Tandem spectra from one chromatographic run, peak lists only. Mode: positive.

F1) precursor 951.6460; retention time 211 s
High: m/z 695.412
Mid: m/z 696.415 951.651
Low: m/z 87.043 697.411 713.418 59.050

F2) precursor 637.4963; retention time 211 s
High: m/z 637.498
Low: m/z 283.269 356.098 621.426 414.312 622.484 634.037 169.193 559.770 494.378

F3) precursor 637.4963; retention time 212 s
High: m/z 637.502 281.050
Mid: m/z 276.036 85.100 133.099 301.210 207.032 97.099 311.289 376.090 99.082
Low: m/z 137.093 384.261 283.279 314.262 463.396 400.977 633.812

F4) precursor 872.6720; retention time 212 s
High: m/z 872.679
Mid: m/z 283.270 233.168 611.331 610.333 869.479 277.862 827.661 828.667 445.113 573.371 576.497 589.489
Low: m/z 737.978 565.812 597.327 602.400 281.064

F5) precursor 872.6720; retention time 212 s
High: m/z 99.079
Mid: m/z 611.343 339.279 291.239 730.519 610.358 429.089 327.285 540.047 283.263 609.339 445.122 612.338 147.074 389.341 617.390 424.993 285.038

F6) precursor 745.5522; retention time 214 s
High: m/z 745.559
Low: m/z 397.800 446.384 544.066 679.950 741.853

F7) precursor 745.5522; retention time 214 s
High: m/z 745.556
Low: m/z 435.224 106.968 667.574 117.094 525.815 463.319 742.596 451.255 660.436 743.013 700.425 619.902 630.465 659.441

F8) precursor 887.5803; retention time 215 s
High: m/z 887.588
Mid: m/z 659.469 182.114
Low: m/z 631.430 630.439 131.052 632.430 654.479 233.183 869.620 421.165 719.441 853.232 882.501 153.057 751.954 603.419 669.459

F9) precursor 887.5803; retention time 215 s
High: m/z 887.585
Mid: m/z 631.438 630.445 418.255 59.050
Low: m/z 632.454 501.391 341.310 602.402 443.240 135.098 323.182 604.411 234.151 862.054 632.405 603.385 239.228

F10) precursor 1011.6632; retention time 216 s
High: m/z 727.400
Mid: m/z 728.405 1011.672 729.411
Low: m/z 87.047 730.395

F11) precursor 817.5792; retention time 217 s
High: m/z 817.586
Low: m/z 287.230 622.701 263.142 683.019 445.113 287.265 798.996 621.011 714.579 750.097 512.971 535.525

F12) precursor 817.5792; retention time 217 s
High: m/z 817.586
Low: m/z 281.145 605.470 549.352 241.149 549.474 505.380 252.146 631.447 565.599 661.461 518.353 426.062 633.467 602.447 657.481 313.278

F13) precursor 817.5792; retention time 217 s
High: m/z 817.585
Low: m/z 643.440 142.155 288.233 158.966 400.991 662.497 209.072 550.381 808.210 647.570 524.998 750.599 505.373 812.709 660.445 549.355 134.089

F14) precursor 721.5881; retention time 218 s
High: m/z 721.595
Low: m/z 134.087 397.275 685.016 385.257 491.323 657.180 693.597 719.871

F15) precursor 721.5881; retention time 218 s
High: m/z 721.593
Low: m/z 59.059 375.233 117.088 132.103 409.301 383.342 233.146 653.470 718.012 584.345 703.475 717.642 631.399 719.908 462.329 503.104 716.836

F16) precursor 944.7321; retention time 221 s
High: m/z 944.736
Mid: m/z 503.090 608.383 505.348
Low: m/z 901.834 311.284 728.455 674.991 660.488 939.939 408.351 579.548 941.604 940.872 497.451 940.681

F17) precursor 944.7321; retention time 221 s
High: m/z 944.735 57.068
Mid: m/z 311.290 347.254 788.591 291.230 673.915 531.133 221.147 900.252 625.551 726.024 811.899 721.519 646.466 675.494 742.533 900.654

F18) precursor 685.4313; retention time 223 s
High: m/z 685.438

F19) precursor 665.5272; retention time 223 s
High: m/z 665.529
Mid: m/z 609.395 553.337 496.266 552.331 608.384
Low: m/z 610.398 205.108 440.199 497.287 554.316 57.068 439.210 551.343 610.193 441.211 496.303 495.278

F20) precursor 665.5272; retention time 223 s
High: m/z 665.531 497.278
Mid: m/z 496.272 440.206 441.207 439.198 385.149 498.265 553.347 553.326 327.074 383.144
Low: m/z 123.112 307.106 554.342 552.327 495.264 609.390

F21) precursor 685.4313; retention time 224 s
High: m/z 685.438
Low: m/z 122.044

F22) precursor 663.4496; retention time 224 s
High: m/z 495.267 439.204
Mid: m/z 496.269 57.069 383.141 551.326 440.206
Low: m/z 497.277 552.330 327.076 441.213

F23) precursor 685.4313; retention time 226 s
High: m/z 685.438
Low: m/z 318.142

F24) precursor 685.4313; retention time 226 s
High: m/z 685.440

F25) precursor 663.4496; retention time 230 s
High: m/z 495.266
Mid: m/z 439.203 496.271 383.136 57.069 552.329 440.205 551.329
Low: m/z 497.263 607.388 477.167 441.203 251.043 147.113 327.079

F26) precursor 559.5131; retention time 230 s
High: m/z 559.516
Low: m/z 559.396 559.979 559.162 559.695

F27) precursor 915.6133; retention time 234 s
High: m/z 915.621
Low: m/z 450.022 881.738 301.059

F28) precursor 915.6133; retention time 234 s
High: m/z 915.623
Low: m/z 631.133 813.499 833.033 911.078 501.307

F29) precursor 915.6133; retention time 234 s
High: m/z 915.621
Low: m/z 309.277 136.124 820.190 421.261 577.511 221.148 283.155 658.473 281.070 256.252 407.204

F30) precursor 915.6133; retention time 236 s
High: m/z 915.617
Low: m/z 601.503 262.109 767.278 410.022 904.701 910.459

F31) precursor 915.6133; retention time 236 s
High: m/z 915.619
Low: m/z 707.873 327.717 290.056 760.645 909.781 491.369 888.052 678.472 644.468

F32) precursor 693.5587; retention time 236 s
High: m/z 693.563
Low: m/z 354.292 689.423 106.964 690.649 534.957 311.302

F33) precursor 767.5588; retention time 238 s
High: m/z 767.569 735.045
Mid: m/z 106.072 179.095 82.943 564.985 103.130 415.043
Low: m/z 492.857

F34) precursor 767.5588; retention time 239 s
High: m/z 149.044 759.354 767.557 102.062 556.234 504.341
Mid: m/z 227.130 312.291 389.218 558.418 131.068 437.443
Low: m/z 170.030 149.081

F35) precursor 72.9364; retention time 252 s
High: m/z 72.936 56.942

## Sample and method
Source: Antarctic bacteria
Instrument: Agilent QTOF
Study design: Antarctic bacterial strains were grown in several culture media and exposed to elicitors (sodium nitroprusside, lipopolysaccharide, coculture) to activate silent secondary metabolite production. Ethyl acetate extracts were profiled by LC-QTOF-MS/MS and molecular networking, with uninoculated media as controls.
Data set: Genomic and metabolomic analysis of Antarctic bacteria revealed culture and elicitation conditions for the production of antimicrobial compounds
